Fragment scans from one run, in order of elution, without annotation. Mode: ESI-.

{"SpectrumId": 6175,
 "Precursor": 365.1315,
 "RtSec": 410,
 "MZ": [305.108, 245.085, 213.095, 212.001, 191.979, 171.008, 165.988, 154.065, 154.053, 78.962],
 "relInt": [1.00, 0.67, 1.00, 1.00, 0.67, 0.67, 0.67, 0.67, 0.33, 0.33]}

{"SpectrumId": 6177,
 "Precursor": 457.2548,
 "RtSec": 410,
 "MZ": [440.218, 428.207, 375.076, 373.051, 324.218, 313.159, 302.101, 182.045, 131.047, 114.017],
 "relInt": [1.00, 1.00, 1.00, 1.00, 1.00, 1.00, 1.00, 1.00, 1.00, 1.00]}

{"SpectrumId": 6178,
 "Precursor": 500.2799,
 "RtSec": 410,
 "MZ": [483.256, 466.225, 331.009, 313.164, 241.129, 239.060, 154.061, 130.086, 113.036, 59.019],
 "relInt": [1.00, 0.50, 0.50, 0.50, 0.75, 0.50, 0.50, 0.50, 0.25, 0.25]}

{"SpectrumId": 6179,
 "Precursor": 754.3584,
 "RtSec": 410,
 "MZ": [754.366, 719.383, 718.366, 710.400, 500.303, 500.263],
 "relInt": [1.00, 0.17, 0.17, 0.17, 0.17, 0.51]}

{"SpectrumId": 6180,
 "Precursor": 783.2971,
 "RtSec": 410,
 "MZ": [783.293, 755.331, 754.385, 754.350, 739.336, 710.385, 500.247, 437.081],
 "relInt": [1.00, 0.03, 0.06, 0.06, 0.03, 0.03, 0.03, 0.03]}

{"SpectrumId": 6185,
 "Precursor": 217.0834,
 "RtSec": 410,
 "MZ": [156.981, 137.072, 128.034, 99.054, 88.043, 82.033, 78.958, 61.990, 59.016, 42.001],
 "relInt": [0.05, 0.05, 0.29, 0.03, 1.00, 0.05, 0.03, 0.68, 0.12, 0.03]}

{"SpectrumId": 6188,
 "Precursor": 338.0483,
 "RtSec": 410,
 "MZ": [217.026, 185.053, 141.067, 120.013, 105.995, 86.021, 74.024, 72.044, 70.029, 59.013],
 "relInt": [0.67, 0.67, 1.00, 0.67, 0.67, 0.33, 0.33, 0.33, 0.33, 0.33]}

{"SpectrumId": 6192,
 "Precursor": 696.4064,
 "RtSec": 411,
 "MZ": [696.400, 694.225, 694.199, 664.100, 515.229, 441.247, 441.224, 439.263, 435.165],
 "relInt": [1.00, 0.01, 0.01, 0.02, 0.02, 0.02, 0.01, 0.01, 0.01]}

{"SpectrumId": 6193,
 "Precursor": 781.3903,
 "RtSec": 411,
 "MZ": [781.391, 697.420, 697.375, 696.400, 696.329, 696.266, 696.155, 665.350, 441.259, 441.241],
 "relInt": [1.00, 0.06, 0.04, 0.64, 0.04, 0.04, 0.08, 0.02, 0.02, 0.02]}

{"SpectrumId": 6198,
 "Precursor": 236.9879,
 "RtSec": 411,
 "MZ": [154.062, 138.983, 136.984, 120.977, 110.074, 93.044, 87.004, 60.019, 59.008, 43.000],
 "relInt": [0.69, 0.28, 0.14, 0.14, 1.00, 0.28, 0.14, 0.14, 0.14, 0.41]}

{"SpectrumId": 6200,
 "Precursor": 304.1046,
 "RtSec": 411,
 "MZ": [141.070, 128.031, 127.052, 117.004, 116.048, 115.053, 115.009, 109.039, 88.044, 71.016],
 "relInt": [0.67, 0.33, 0.67, 0.67, 0.33, 0.33, 0.33, 1.00, 0.67, 0.33]}

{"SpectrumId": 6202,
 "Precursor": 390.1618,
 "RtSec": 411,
 "MZ": [330.138, 330.122, 303.130, 273.128, 144.078, 143.049, 127.054, 124.044, 100.038, 74.024],
 "relInt": [0.67, 0.67, 0.67, 0.67, 0.67, 1.00, 1.00, 0.67, 0.67, 0.33]}

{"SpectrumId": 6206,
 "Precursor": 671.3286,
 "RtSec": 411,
 "MZ": [671.329, 586.309, 586.278, 515.242, 450.227, 406.236, 252.171, 119.031, 101.030, 100.041],
 "relInt": [1.00, 0.04, 0.08, 0.06, 0.16, 0.10, 0.06, 0.04, 0.04, 0.06]}

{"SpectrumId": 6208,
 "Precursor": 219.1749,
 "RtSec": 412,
 "MZ": [90.045, 78.958],
 "relInt": [1.00, 1.00]}

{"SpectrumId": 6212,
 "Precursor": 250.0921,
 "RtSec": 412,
 "MZ": [188.987, 168.029, 160.009, 154.058, 124.033, 118.060, 100.044, 74.024, 72.996, 59.014],
 "relInt": [0.67, 0.67, 1.00, 0.67, 0.33, 0.33, 0.33, 0.67, 0.33, 1.00]}

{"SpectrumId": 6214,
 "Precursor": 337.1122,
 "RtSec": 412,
 "MZ": [273.036, 239.074, 182.047, 171.000, 154.063, 146.045, 96.971, 78.959, 61.986, 59.011],
 "relInt": [0.46, 0.31, 0.76, 1.00, 0.76, 0.31, 0.46, 0.46, 0.46, 0.15]}

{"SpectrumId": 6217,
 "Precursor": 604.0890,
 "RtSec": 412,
 "MZ": [604.094, 560.307, 402.994, 401.022, 383.006, 362.002, 282.041, 225.105, 206.065, 162.081],
 "relInt": [1.00, 0.28, 0.19, 0.38, 0.28, 0.19, 0.28, 0.19, 0.19, 0.19]}

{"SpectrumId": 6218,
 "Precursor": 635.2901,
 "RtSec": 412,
 "MZ": [635.282, 605.279, 604.094, 591.253, 573.263, 561.255, 547.226, 399.164, 298.134, 225.101],
 "relInt": [1.00, 0.07, 0.07, 0.38, 0.05, 0.05, 0.05, 0.05, 0.05, 0.05]}

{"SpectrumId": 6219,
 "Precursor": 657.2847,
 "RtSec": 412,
 "MZ": [657.282, 635.275, 627.268, 613.329, 613.273, 613.238, 591.263, 395.110, 304.998, 269.121],
 "relInt": [1.00, 0.49, 0.30, 0.20, 0.20, 0.20, 0.20, 0.10, 0.10, 0.10]}

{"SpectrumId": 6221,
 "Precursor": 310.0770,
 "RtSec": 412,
 "MZ": [225.101, 163.096, 155.070, 155.043, 154.062, 133.011, 115.005, 110.075, 78.962, 59.019],
 "relInt": [0.21, 0.10, 0.16, 0.05, 1.00, 0.05, 0.05, 0.37, 0.05, 0.05]}

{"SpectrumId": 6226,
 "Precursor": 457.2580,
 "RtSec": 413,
 "MZ": [375.041, 342.252, 313.152, 200.019, 145.062, 145.051, 130.087, 128.030, 115.056, 114.018],
 "relInt": [0.67, 0.67, 0.67, 0.67, 1.00, 0.67, 0.67, 0.33, 0.33, 0.33]}

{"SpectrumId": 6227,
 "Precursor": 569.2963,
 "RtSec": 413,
 "MZ": [547.739, 547.240, 525.274, 495.250, 390.167, 375.043, 131.044, 128.031, 119.040, 59.013],
 "relInt": [0.50, 0.50, 1.00, 0.50, 1.00, 0.50, 0.25, 0.25, 0.25, 0.25]}

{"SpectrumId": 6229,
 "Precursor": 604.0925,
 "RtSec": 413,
 "MZ": [604.087, 595.127, 574.317, 402.994, 383.017, 362.015, 282.031, 256.955, 176.933, 134.052],
 "relInt": [1.00, 0.20, 0.20, 0.20, 0.30, 0.20, 0.10, 0.10, 0.10, 0.30]}

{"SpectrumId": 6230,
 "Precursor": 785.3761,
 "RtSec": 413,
 "MZ": [767.374, 767.335, 741.397, 741.374, 697.320, 696.319, 604.073, 498.225, 438.077, 387.090],
 "relInt": [1.00, 1.00, 1.00, 1.00, 1.00, 1.00, 1.00, 1.00, 1.00, 1.00]}

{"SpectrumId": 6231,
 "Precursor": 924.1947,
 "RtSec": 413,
 "MZ": [924.203, 864.057, 785.379, 785.356, 595.151],
 "relInt": [1.00, 0.05, 0.26, 0.21, 0.10]}

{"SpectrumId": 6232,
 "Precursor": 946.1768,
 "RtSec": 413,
 "MZ": [946.173, 928.184, 924.229, 924.164, 886.040, 885.467, 785.375, 785.352, 679.092, 595.137],
 "relInt": [1.00, 0.07, 0.13, 0.13, 0.07, 0.07, 0.13, 0.07, 0.13, 0.07]}

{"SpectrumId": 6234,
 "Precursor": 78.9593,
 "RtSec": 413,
 "MZ": [78.962, 62.967],
 "relInt": [1.00, 0.39]}

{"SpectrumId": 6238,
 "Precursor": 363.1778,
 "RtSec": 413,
 "MZ": [281.001, 171.004, 129.062, 101.022, 100.038, 78.960],
 "relInt": [0.33, 0.33, 0.33, 0.33, 1.00, 0.67]}

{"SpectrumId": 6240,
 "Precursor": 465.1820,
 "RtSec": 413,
 "MZ": [339.155, 239.058, 200.060, 182.038, 157.071, 156.081, 119.037, 100.038, 86.026, 74.026],
 "relInt": [1.00, 0.50, 0.50, 0.50, 0.50, 1.00, 1.00, 1.00, 0.50, 0.50]}

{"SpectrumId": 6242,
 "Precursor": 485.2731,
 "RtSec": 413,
 "MZ": [485.272, 455.253, 404.157, 368.198, 341.220, 241.013, 160.064, 128.031, 116.077, 96.965],
 "relInt": [1.00, 0.12, 0.12, 0.12, 0.18, 0.06, 0.06, 0.06, 0.12, 0.06]}

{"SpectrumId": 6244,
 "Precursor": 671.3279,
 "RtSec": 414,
 "MZ": [669.208, 634.067, 627.344, 450.236, 406.244, 252.168, 220.082, 119.036, 119.026, 101.026],
 "relInt": [0.17, 0.26, 0.17, 1.00, 0.53, 0.09, 0.09, 0.26, 0.09, 0.17]}

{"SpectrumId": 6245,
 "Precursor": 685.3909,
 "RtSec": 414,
 "MZ": [685.390, 671.329, 667.396, 656.392, 656.363, 655.380, 596.340, 450.218, 415.234, 383.221],
 "relInt": [1.00, 0.04, 0.02, 0.01, 0.02, 0.14, 0.02, 0.01, 0.02, 0.04]}

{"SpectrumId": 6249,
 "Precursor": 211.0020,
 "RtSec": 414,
 "MZ": [168.004, 167.993, 150.976, 150.969, 111.997, 110.074, 86.025, 80.962, 78.957, 71.013],
 "relInt": [1.00, 1.00, 0.50, 1.00, 0.50, 0.50, 1.00, 0.50, 0.50, 1.00]}

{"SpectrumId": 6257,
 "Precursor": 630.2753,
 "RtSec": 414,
 "MZ": [610.066, 516.251, 515.249, 512.255, 392.038, 375.054, 375.038, 276.965, 170.028, 78.960],
 "relInt": [1.00, 0.33, 1.00, 0.33, 0.33, 0.33, 0.67, 0.33, 0.33, 0.33]}

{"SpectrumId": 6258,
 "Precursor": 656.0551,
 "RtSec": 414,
 "MZ": [656.054, 630.280, 612.345, 562.085, 562.055, 484.233, 375.033, 327.010, 326.993, 304.998],
 "relInt": [1.00, 0.35, 0.17, 0.09, 0.09, 0.09, 0.09, 0.09, 0.17, 0.09]}

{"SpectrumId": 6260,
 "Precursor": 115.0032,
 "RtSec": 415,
 "MZ": [59.011],
 "relInt": [1.00]}

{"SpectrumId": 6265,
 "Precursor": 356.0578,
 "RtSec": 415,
 "MZ": [179.042, 177.034, 171.006, 152.992, 144.048, 143.046, 100.060, 99.050, 78.962, 74.029],
 "relInt": [0.27, 0.27, 1.00, 0.18, 0.56, 0.36, 0.18, 0.18, 0.36, 0.18]}

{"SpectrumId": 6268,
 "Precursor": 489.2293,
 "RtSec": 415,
 "MZ": [445.199, 427.190, 415.189, 196.068, 172.070, 171.044, 154.009, 127.051, 113.036, 74.021],
 "relInt": [1.00, 0.58, 0.58, 0.29, 0.29, 0.78, 0.44, 0.44, 0.58, 0.29]}

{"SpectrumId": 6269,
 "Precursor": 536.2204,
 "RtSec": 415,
 "MZ": [492.187, 448.169, 416.171, 372.156, 328.126, 272.080, 245.092, 228.064, 211.040, 154.060],
 "relInt": [1.00, 0.22, 0.27, 0.65, 0.78, 0.11, 0.11, 0.34, 0.39, 0.11]}

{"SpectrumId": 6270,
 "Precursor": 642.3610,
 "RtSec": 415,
 "MZ": [642.363, 625.344, 625.315, 536.218, 492.193, 448.175, 416.183, 372.148, 328.129, 312.123],
 "relInt": [1.00, 0.03, 0.03, 0.05, 0.03, 0.02, 0.02, 0.02, 0.03, 0.02]}

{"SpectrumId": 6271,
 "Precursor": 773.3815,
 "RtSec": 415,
 "MZ": [773.379, 770.923, 755.377, 744.372, 743.361, 643.364, 642.359, 642.338, 376.029, 375.035],
 "relInt": [1.00, 0.02, 0.03, 0.02, 0.05, 0.02, 0.11, 0.11, 0.01, 0.09]}

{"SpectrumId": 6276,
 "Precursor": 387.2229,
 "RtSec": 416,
 "MZ": [215.149, 198.953, 180.098, 179.119, 154.063, 145.100, 140.075, 116.928, 100.038, 59.016],
 "relInt": [0.50, 0.25, 0.25, 0.25, 0.25, 1.00, 0.25, 0.25, 0.25, 0.50]}

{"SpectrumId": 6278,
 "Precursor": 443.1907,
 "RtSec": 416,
 "MZ": [413.175, 323.131, 316.148, 298.133, 225.097, 170.096, 155.055, 131.043, 128.039, 114.018],
 "relInt": [1.00, 0.50, 0.50, 0.50, 0.50, 1.00, 0.50, 0.50, 0.50, 0.50]}

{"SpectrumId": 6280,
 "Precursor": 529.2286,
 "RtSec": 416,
 "MZ": [485.244, 485.226, 455.226, 414.213, 414.193, 413.215, 383.204, 172.073, 132.029, 115.000],
 "relInt": [0.35, 0.35, 0.35, 0.71, 1.00, 0.71, 0.35, 0.35, 0.35, 0.35]}

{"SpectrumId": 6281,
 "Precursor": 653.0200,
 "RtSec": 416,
 "MZ": [529.242, 529.206, 455.247, 414.204, 413.187, 383.204, 375.035, 309.940, 276.974, 254.986],
 "relInt": [0.40, 0.40, 0.20, 0.20, 0.20, 0.40, 0.20, 0.20, 0.60, 1.00]}

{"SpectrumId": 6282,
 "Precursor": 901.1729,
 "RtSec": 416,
 "MZ": [572.113, 529.245, 529.213, 254.990, 154.061],
 "relInt": [0.33, 0.33, 0.33, 1.00, 0.33]}

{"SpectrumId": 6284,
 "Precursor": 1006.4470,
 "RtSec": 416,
 "MZ": [966.434, 965.500, 965.456, 946.142, 901.119],
 "relInt": [0.67, 0.33, 1.00, 0.33, 0.33]}

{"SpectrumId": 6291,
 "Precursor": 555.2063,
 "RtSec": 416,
 "MZ": [555.203, 455.034, 307.102, 302.157, 239.030, 225.099, 154.060],
 "relInt": [0.08, 0.16, 0.16, 0.08, 0.08, 1.00, 0.24]}

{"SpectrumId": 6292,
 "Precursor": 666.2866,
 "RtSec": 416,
 "MZ": [666.278, 649.237, 555.991, 555.329, 555.309, 430.181, 400.192, 375.024, 363.717, 225.097],
 "relInt": [1.00, 0.21, 0.07, 0.07, 0.07, 0.07, 0.21, 0.07, 0.07, 0.28]}

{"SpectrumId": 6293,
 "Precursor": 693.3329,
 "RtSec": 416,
 "MZ": [693.336, 691.211, 691.166, 666.304, 666.278, 666.046, 649.348, 649.265, 648.284, 648.249],
 "relInt": [1.00, 0.02, 0.02, 0.02, 0.09, 0.02, 0.02, 0.02, 0.09, 0.07]}

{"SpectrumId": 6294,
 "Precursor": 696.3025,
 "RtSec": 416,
 "MZ": [694.350, 693.333, 678.308, 648.249, 476.205, 475.200, 473.700, 441.256, 254.113, 114.015],
 "relInt": [0.05, 0.43, 0.05, 0.10, 0.05, 1.00, 0.05, 0.05, 0.05, 0.05]}

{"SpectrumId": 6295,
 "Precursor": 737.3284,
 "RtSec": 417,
 "MZ": [696.422, 696.377, 696.292, 696.251, 694.317, 693.344, 693.318, 516.221, 475.185, 352.193],
 "relInt": [0.50, 1.00, 1.00, 0.50, 0.25, 0.75, 0.75, 0.25, 0.25, 0.25]}

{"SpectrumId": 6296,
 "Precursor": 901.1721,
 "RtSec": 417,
 "MZ": [737.392, 737.362, 737.331, 737.297, 696.400, 696.277, 617.267, 572.092, 475.216, 154.060],
 "relInt": [0.33, 0.67, 1.00, 1.00, 0.33, 0.67, 0.33, 0.67, 0.67, 0.33]}

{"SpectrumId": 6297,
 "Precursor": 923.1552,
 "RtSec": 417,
 "MZ": [923.152, 901.207, 901.152, 863.065, 803.052, 737.343, 737.324, 680.055, 572.106, 154.061],
 "relInt": [1.00, 0.03, 0.10, 0.03, 0.03, 0.03, 0.07, 0.03, 0.03, 0.03]}

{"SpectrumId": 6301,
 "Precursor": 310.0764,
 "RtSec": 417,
 "MZ": [225.097, 155.061, 154.058, 133.016, 115.000, 110.071, 93.043, 78.962, 71.014, 61.987],
 "relInt": [0.36, 0.22, 1.00, 0.22, 0.14, 0.22, 0.07, 0.14, 0.07, 0.07]}

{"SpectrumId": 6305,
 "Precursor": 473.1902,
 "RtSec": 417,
 "MZ": [429.246, 385.262, 300.061, 225.099, 201.133, 171.015, 154.058, 144.078, 115.056, 110.068],
 "relInt": [1.00, 0.16, 0.16, 0.49, 0.08, 0.08, 0.16, 0.24, 0.08, 0.08]}

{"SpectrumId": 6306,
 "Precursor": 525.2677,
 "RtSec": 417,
 "MZ": [495.259, 429.243, 276.969, 225.105, 211.108, 155.043, 145.060, 144.078, 133.016, 128.031],
 "relInt": [1.00, 0.75, 0.50, 0.50, 0.50, 0.25, 0.25, 0.25, 0.25, 0.25]}

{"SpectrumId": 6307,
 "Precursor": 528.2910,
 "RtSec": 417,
 "MZ": [528.285, 525.286, 525.257, 413.258, 396.222, 395.238, 146.048, 131.046, 115.000, 114.018],
 "relInt": [1.00, 0.21, 0.42, 0.69, 0.21, 0.21, 0.10, 0.31, 0.10, 0.10]}

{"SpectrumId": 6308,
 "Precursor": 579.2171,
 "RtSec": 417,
 "MZ": [528.285, 464.204, 464.183, 413.253, 350.155, 281.083, 276.090, 179.057, 128.036, 114.015],
 "relInt": [1.00, 0.67, 1.00, 1.00, 0.67, 0.67, 0.33, 0.67, 0.33, 0.67]}

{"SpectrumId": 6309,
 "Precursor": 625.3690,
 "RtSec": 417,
 "MZ": [625.368, 424.972, 370.199, 368.238, 368.214, 350.155, 350.126, 307.104, 272.050, 113.070],
 "relInt": [1.00, 0.07, 0.21, 0.14, 0.07, 0.07, 0.07, 0.07, 0.07, 0.07]}

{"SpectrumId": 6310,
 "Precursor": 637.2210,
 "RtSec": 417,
 "MZ": [637.223, 625.372, 625.344, 368.222, 307.116, 225.097, 220.088, 160.063, 133.014, 119.033],
 "relInt": [0.19, 0.32, 0.19, 0.13, 1.00, 0.06, 0.06, 0.06, 0.13, 0.06]}

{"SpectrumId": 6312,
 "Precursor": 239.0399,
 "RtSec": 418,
 "MZ": [224.762, 222.249, 154.068, 148.975, 137.037, 110.074, 87.011, 78.958, 72.012, 61.986],
 "relInt": [0.50, 0.50, 1.00, 0.50, 0.50, 0.50, 0.50, 0.50, 0.50, 0.75]}

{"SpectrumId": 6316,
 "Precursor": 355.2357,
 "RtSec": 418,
 "MZ": [179.027, 177.030, 154.060, 143.048, 131.044, 99.053, 78.955, 74.024, 58.028, 42.997],
 "relInt": [0.40, 0.60, 1.00, 0.60, 0.40, 0.20, 0.20, 0.60, 0.20, 0.20]}

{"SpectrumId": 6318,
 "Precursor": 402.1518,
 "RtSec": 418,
 "MZ": [300.046, 225.101, 202.942, 181.106, 154.065, 100.043, 96.969, 86.026, 78.955, 71.010],
 "relInt": [0.25, 1.00, 0.25, 0.25, 1.00, 0.50, 0.25, 0.25, 0.25, 0.25]}

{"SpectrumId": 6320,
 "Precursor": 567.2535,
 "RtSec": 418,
 "MZ": [567.256, 537.253, 523.237, 307.099, 258.030, 225.095, 176.044, 154.058, 146.046, 61.990],
 "relInt": [1.00, 0.24, 0.24, 0.12, 0.12, 0.12, 0.12, 0.24, 0.12, 0.24]}

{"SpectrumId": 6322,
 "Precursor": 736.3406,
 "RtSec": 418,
 "MZ": [736.340, 706.320, 692.330, 692.282, 642.395, 642.377, 641.362, 641.284, 611.350, 443.215],
 "relInt": [1.00, 0.04, 0.04, 0.07, 0.04, 0.11, 0.29, 0.04, 0.04, 0.04]}

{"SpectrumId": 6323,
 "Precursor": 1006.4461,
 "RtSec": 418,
 "MZ": [1006.451, 737.351, 737.297, 736.405, 736.378, 736.332, 642.349, 641.348],
 "relInt": [1.00, 0.04, 0.04, 0.08, 0.08, 0.12, 0.04, 0.12]}

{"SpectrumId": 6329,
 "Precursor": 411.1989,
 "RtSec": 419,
 "MZ": [381.182, 200.148, 176.052, 145.102, 134.042, 132.060, 126.055, 120.972, 115.050, 78.955],
 "relInt": [1.00, 0.67, 0.67, 1.00, 0.67, 1.00, 0.33, 0.33, 0.33, 0.67]}

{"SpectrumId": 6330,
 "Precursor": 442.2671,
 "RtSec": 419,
 "MZ": [210.121, 181.048, 179.055, 145.095, 119.033, 118.046, 113.065, 113.033, 104.034, 74.021],
 "relInt": [0.50, 0.50, 0.50, 0.50, 1.00, 0.50, 0.50, 0.50, 0.50, 0.50]}

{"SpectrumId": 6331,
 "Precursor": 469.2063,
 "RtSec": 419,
 "MZ": [469.203, 310.153, 269.068, 247.096, 227.110, 225.088, 210.076, 207.042, 128.035, 96.006],
 "relInt": [1.00, 1.00, 0.50, 0.50, 1.00, 0.50, 0.50, 0.50, 1.00, 0.50]}

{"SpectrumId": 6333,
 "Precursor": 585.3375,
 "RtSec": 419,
 "MZ": [492.215, 492.200, 448.166, 372.150, 328.129, 272.087, 228.064, 213.105, 211.034, 113.035],
 "relInt": [0.22, 1.00, 0.37, 0.74, 0.92, 0.22, 0.30, 0.15, 0.60, 0.15]}

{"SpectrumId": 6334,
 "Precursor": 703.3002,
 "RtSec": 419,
 "MZ": [659.282, 586.305, 586.026, 585.356, 585.339, 585.295, 492.184, 448.163, 411.198, 328.116],
 "relInt": [0.25, 0.25, 0.25, 0.75, 1.00, 0.25, 0.50, 0.25, 0.25, 0.25]}

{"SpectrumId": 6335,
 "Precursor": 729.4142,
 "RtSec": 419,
 "MZ": [729.413, 711.371, 704.331, 704.048, 703.291, 686.350, 685.371, 641.362, 641.334, 597.319],
 "relInt": [1.00, 0.06, 0.12, 0.06, 0.12, 0.06, 0.18, 0.06, 0.06, 0.12]}

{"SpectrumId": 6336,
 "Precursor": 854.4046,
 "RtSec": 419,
 "MZ": [854.397, 836.397, 810.347, 730.423, 729.420, 729.386, 703.288, 685.393, 307.114],
 "relInt": [1.00, 0.04, 0.04, 0.04, 0.11, 0.07, 0.04, 0.07, 0.04]}

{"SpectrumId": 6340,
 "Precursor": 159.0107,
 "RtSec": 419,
 "MZ": [116.926, 99.925, 60.993, 59.014],
 "relInt": [0.67, 0.67, 0.67, 1.00]}

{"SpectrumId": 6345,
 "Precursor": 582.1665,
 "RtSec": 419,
 "MZ": [580.238, 495.988, 443.138, 426.981, 383.116, 341.117, 341.101, 281.088, 179.057, 161.049],
 "relInt": [0.50, 0.50, 0.75, 0.50, 0.75, 0.50, 1.00, 0.75, 0.75, 0.50]}

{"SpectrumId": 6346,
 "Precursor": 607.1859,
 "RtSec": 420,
 "MZ": [589.215, 443.144, 383.119, 281.081, 258.033, 247.091, 179.057, 179.049, 133.011, 61.990],
 "relInt": [0.11, 0.07, 0.07, 0.04, 0.04, 0.04, 0.04, 0.07, 0.04, 1.00]}

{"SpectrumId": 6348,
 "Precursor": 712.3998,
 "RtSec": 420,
 "MZ": [679.290, 679.213, 636.245, 635.278, 635.256, 591.229, 547.183, 469.246, 421.162, 269.080],
 "relInt": [1.00, 0.05, 0.05, 0.11, 0.21, 0.05, 0.05, 0.05, 0.11, 0.05]}

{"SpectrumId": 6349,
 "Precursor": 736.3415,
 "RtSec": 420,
 "MZ": [736.332, 713.366, 712.402, 680.282, 679.293, 679.253, 635.271, 591.256, 269.066, 154.060],
 "relInt": [1.00, 0.24, 0.48, 0.24, 0.36, 0.24, 0.12, 0.12, 0.12, 0.12]}

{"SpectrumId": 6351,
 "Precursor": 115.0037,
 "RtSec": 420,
 "MZ": [81.950],
 "relInt": [1.00]}

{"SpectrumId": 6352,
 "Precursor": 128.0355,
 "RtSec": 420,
 "MZ": [79.957],
 "relInt": [1.00]}

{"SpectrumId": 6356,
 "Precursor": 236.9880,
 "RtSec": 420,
 "MZ": [218.868, 174.972, 138.988, 130.983, 120.977, 109.041, 108.009, 102.969, 71.014, 43.000],
 "relInt": [0.04, 0.08, 0.35, 0.04, 0.15, 0.04, 0.04, 0.08, 0.11, 1.00]}

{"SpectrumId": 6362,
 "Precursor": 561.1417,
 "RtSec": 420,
 "MZ": [517.125, 269.075, 225.048, 207.046, 207.034, 171.004, 131.038, 113.021, 101.026, 73.029],
 "relInt": [0.23, 1.00, 0.39, 0.10, 0.10, 0.07, 0.10, 0.07, 0.07, 0.07]}

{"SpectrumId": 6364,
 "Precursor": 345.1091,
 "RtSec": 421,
 "MZ": [211.075, 199.074, 185.059, 167.083, 154.056, 141.023, 128.036, 127.057, 112.042],
 "relInt": [0.50, 0.50, 1.00, 0.50, 0.50, 0.50, 1.00, 0.50, 0.50]}

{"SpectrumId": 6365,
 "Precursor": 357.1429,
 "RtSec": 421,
 "MZ": [271.082, 255.073, 242.112, 224.098, 195.075, 180.107, 154.060, 127.049, 114.999],
 "relInt": [1.00, 1.00, 1.00, 1.00, 1.00, 1.00, 1.00, 1.00, 1.00]}

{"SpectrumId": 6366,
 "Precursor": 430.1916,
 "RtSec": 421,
 "MZ": [395.201, 315.144, 296.169, 167.038, 131.046, 130.058, 128.033, 115.002, 96.011, 59.016],
 "relInt": [0.67, 0.67, 0.33, 0.33, 0.33, 0.33, 0.33, 0.67, 0.33, 1.00]}

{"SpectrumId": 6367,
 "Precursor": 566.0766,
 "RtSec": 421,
 "MZ": [522.202, 522.061, 522.016, 329.097, 258.046, 255.069, 247.091, 171.008, 61.991],
 "relInt": [0.33, 0.67, 0.33, 0.33, 1.00, 0.33, 0.33, 0.67, 0.33]}

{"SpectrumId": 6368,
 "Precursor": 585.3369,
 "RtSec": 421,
 "MZ": [585.339, 440.188, 424.977, 294.035, 269.075, 269.052, 258.033, 255.071, 215.114, 171.004],
 "relInt": [1.00, 0.11, 0.11, 0.05, 0.11, 0.05, 0.05, 0.05, 0.05, 0.05]}

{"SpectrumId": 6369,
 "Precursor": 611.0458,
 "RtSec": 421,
 "MZ": [585.356, 585.322, 585.309, 287.006, 220.086, 211.000, 142.046, 119.032, 111.019, 59.011],
 "relInt": [0.40, 1.00, 0.40, 0.20, 0.20, 0.20, 0.20, 0.20, 0.20, 0.20]}

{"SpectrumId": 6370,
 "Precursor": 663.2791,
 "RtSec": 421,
 "MZ": [663.282, 645.286, 645.233, 585.326, 585.217, 574.208, 548.249, 372.148],
 "relInt": [1.00, 0.13, 0.13, 0.13, 0.13, 0.13, 0.13, 0.13]}

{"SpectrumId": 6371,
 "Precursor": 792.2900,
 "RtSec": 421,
 "MZ": [664.252, 664.096, 663.351, 663.264, 659.361, 247.096, 247.040, 229.084, 185.057],
 "relInt": [0.09, 0.09, 0.09, 0.09, 0.17, 1.00, 0.09, 0.17, 0.09]}

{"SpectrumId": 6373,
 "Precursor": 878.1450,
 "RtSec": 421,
 "MZ": [878.156, 801.356, 800.394, 800.326, 800.286, 756.331, 671.311, 586.101, 565.277, 247.089],
 "relInt": [1.00, 0.08, 0.49, 0.08, 0.08, 0.08, 0.08, 0.08, 0.08, 0.15]}

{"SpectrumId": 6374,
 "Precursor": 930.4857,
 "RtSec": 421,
 "MZ": [930.488, 878.468, 878.389, 878.210, 878.168, 878.098, 810.007, 800.370, 800.342, 756.331],
 "relInt": [1.00, 0.08, 0.17, 0.08, 0.17, 0.08, 0.08, 0.25, 0.08, 0.08]}

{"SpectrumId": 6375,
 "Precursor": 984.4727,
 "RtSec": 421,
 "MZ": [984.471, 931.422, 930.526, 930.492, 930.389, 800.374, 737.152],
 "relInt": [1.00, 0.04, 0.04, 0.07, 0.04, 0.04, 0.04]}

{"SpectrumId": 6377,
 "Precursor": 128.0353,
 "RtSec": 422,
 "MZ": [79.959],
 "relInt": [1.00]}

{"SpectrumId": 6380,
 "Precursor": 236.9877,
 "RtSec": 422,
 "MZ": [174.974, 138.988, 136.984, 130.977, 120.977, 115.005, 102.970, 71.015, 42.999, 42.004],
 "relInt": [0.05, 0.56, 0.03, 0.03, 0.39, 0.03, 0.05, 0.05, 1.00, 0.03]}

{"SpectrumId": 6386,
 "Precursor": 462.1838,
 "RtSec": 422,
 "MZ": [462.178, 342.140, 300.044, 242.074, 201.049, 196.070, 145.061, 127.052, 113.036, 104.037],
 "relInt": [0.12, 0.29, 0.10, 0.27, 0.10, 0.12, 1.00, 0.08, 0.14, 0.28]}

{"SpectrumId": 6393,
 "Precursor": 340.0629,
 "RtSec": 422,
 "MZ": [143.044, 141.067, 120.014, 114.057, 112.040, 111.017, 99.054, 96.955, 78.954, 74.005],
 "relInt": [1.00, 1.00, 0.50, 0.50, 0.50, 0.50, 1.00, 0.50, 0.50, 0.50]}

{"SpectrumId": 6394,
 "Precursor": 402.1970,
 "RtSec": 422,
 "MZ": [255.066, 225.050, 184.074, 154.062, 145.061, 132.037, 128.042, 127.052, 93.043, 59.016],
 "relInt": [0.67, 1.00, 0.67, 0.67, 0.67, 0.33, 0.33, 0.67, 0.33, 0.33]}

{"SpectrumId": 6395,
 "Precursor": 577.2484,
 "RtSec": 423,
 "MZ": [577.250, 533.209, 489.196, 448.205, 404.185, 360.156, 269.071, 254.084, 225.050, 128.031],
 "relInt": [1.00, 0.47, 0.14, 0.28, 0.14, 0.21, 0.28, 0.14, 0.21, 0.14]}

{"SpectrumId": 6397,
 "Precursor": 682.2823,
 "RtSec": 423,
 "MZ": [682.281, 650.046, 493.987, 461.194, 437.983, 384.980, 344.037, 337.044, 240.093, 60.991],
 "relInt": [1.00, 0.60, 0.20, 0.60, 0.20, 0.20, 0.20, 0.20, 0.20, 0.20]}

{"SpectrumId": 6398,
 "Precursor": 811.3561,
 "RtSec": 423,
 "MZ": [682.259, 682.167, 590.269, 586.091, 563.131, 563.027, 307.114, 258.035],
 "relInt": [0.50, 0.50, 1.00, 0.50, 0.50, 0.50, 0.50, 0.50]}

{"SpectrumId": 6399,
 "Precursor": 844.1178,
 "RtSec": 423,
 "MZ": [844.115, 826.385, 811.440, 811.351],
 "relInt": [1.00, 0.34, 0.17, 0.17]}

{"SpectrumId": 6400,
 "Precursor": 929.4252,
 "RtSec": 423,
 "MZ": [929.434, 885.421, 844.381, 844.115],
 "relInt": [1.00, 0.04, 0.04, 0.12]}

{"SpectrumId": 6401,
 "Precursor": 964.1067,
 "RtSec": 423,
 "MZ": [964.103, 930.467, 929.413, 929.387, 929.121, 844.140, 672.050, 672.018],
 "relInt": [0.80, 0.20, 1.00, 0.40, 0.20, 0.20, 0.40, 0.20]}

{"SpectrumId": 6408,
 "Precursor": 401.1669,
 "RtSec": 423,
 "MZ": [313.159, 306.078, 272.085, 242.114, 185.059, 179.047, 170.092, 167.080, 128.035, 115.003],
 "relInt": [1.00, 0.67, 0.67, 0.67, 0.67, 0.67, 1.00, 0.67, 0.67, 1.00]}

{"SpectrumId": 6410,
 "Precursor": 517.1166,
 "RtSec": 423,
 "MZ": [517.113, 473.086, 269.082, 269.015, 247.096, 225.050, 207.042, 203.065, 185.059, 181.057],
 "relInt": [0.28, 0.17, 1.00, 0.11, 0.11, 0.76, 0.28, 0.11, 0.17, 0.17]}

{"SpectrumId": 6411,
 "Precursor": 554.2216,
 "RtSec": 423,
 "MZ": [554.214, 269.080, 269.022, 225.048, 207.036, 171.076, 170.044, 154.060, 142.048, 128.027],
 "relInt": [1.00, 0.14, 0.09, 0.19, 0.09, 0.14, 0.05, 0.05, 0.05, 0.05]}

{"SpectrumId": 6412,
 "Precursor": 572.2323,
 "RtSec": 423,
 "MZ": [572.227, 528.202, 408.155, 333.137, 308.102, 291.079, 291.065, 269.068, 211.079, 128.035],
 "relInt": [1.00, 0.38, 0.30, 0.15, 0.15, 0.15, 0.15, 0.15, 0.15, 0.15]}

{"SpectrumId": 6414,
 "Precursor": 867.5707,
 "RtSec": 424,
 "MZ": [867.562, 864.854, 864.825, 824.529, 823.569, 823.540, 707.288, 572.234, 509.349, 203.065],
 "relInt": [1.00, 0.01, 0.01, 0.01, 0.02, 0.02, 0.03, 0.01, 0.01, 0.01]}

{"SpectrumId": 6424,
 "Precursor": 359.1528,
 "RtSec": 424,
 "MZ": [272.091, 225.090, 181.097, 159.010, 141.065, 131.047, 127.051, 115.050, 109.015, 73.042],
 "relInt": [0.80, 1.00, 0.60, 0.40, 0.60, 0.40, 0.60, 1.00, 0.80, 0.40]}

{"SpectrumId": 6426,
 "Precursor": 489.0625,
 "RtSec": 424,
 "MZ": [489.068, 285.038, 284.128, 241.015, 225.052, 207.032, 185.051, 181.063, 128.039, 59.013],
 "relInt": [0.13, 0.06, 0.06, 0.13, 1.00, 0.06, 0.06, 0.13, 0.19, 0.06]}

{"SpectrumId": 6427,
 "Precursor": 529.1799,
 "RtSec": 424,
 "MZ": [511.174, 468.157, 461.172, 443.168, 411.144, 343.118, 300.112, 225.057, 225.044, 128.041],
 "relInt": [0.40, 0.40, 0.40, 0.40, 0.60, 0.40, 0.80, 0.40, 0.80, 1.00]}

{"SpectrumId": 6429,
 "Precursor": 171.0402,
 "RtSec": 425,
 "MZ": [84.007, 78.965, 78.957],
 "relInt": [0.33, 0.67, 1.00]}

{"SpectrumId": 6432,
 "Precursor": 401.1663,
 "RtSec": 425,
 "MZ": [357.149, 241.124, 228.098, 225.044, 145.065, 128.035, 115.006, 96.007, 74.021, 59.015],
 "relInt": [1.00, 0.50, 0.50, 0.50, 0.50, 0.50, 0.50, 0.25, 0.25, 0.25]}

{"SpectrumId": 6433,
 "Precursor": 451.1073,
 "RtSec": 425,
 "MZ": [225.046, 203.078, 203.066, 185.053, 167.044, 141.065, 128.035, 96.970, 74.032, 74.023],
 "relInt": [0.45, 0.15, 0.25, 1.00, 0.10, 0.20, 0.65, 0.05, 0.05, 0.20]}

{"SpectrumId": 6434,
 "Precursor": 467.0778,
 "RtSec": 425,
 "MZ": [467.072, 449.056, 431.044, 338.144, 295.019, 225.048, 203.062, 185.055, 141.065, 128.036],
 "relInt": [0.32, 0.49, 0.32, 0.16, 0.16, 0.81, 0.32, 0.65, 0.32, 1.00]}

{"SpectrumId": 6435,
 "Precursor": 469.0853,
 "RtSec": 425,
 "MZ": [340.087, 243.026, 225.046, 203.068, 185.070, 185.055, 181.057, 128.035, 78.957, 42.002],
 "relInt": [0.06, 0.49, 1.00, 0.09, 0.06, 0.15, 0.06, 0.06, 0.09, 0.03]}

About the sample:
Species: Homo sapiens
Acquired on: ABI Sciex 6600 TripleTOF
Preparation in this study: Cells washed with PBS, extracted with cold methanol/acetonitrile (1:1), dried, redissolved in acetonitrile/water; HILIC (BEH Amide) with ammonium acetate/hydroxide and acetonitrile gradient; AB Sciex 6600 TripleTOF, positive and negative modes.
Sample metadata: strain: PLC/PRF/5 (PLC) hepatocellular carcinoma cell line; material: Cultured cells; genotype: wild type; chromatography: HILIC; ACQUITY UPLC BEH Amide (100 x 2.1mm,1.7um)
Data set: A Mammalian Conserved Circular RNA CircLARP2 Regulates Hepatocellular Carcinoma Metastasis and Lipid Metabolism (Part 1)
